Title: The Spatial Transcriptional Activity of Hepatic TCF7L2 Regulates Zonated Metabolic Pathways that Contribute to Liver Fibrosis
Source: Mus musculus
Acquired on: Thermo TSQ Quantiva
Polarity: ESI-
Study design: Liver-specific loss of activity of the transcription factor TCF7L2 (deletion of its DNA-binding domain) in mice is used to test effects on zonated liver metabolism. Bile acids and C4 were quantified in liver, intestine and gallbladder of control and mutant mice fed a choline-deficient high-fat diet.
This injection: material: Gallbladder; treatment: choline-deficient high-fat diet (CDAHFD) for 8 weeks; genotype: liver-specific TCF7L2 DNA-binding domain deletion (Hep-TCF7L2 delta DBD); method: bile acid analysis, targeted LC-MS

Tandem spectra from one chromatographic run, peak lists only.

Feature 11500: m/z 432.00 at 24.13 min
432.000|100%

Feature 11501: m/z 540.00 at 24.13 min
540.000|100%

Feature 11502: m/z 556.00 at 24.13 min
556.000|100%

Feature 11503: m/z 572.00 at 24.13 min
572.000|100%

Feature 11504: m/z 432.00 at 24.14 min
432.000|100%

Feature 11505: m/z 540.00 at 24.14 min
540.000|100%

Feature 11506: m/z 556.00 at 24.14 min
556.000|100%

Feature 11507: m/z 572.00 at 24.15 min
572.000|100%

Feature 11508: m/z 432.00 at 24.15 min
432.000|100%

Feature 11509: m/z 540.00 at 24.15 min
540.000|100%

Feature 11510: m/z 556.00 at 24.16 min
556.000|100%

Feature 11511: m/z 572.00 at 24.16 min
572.000|100%
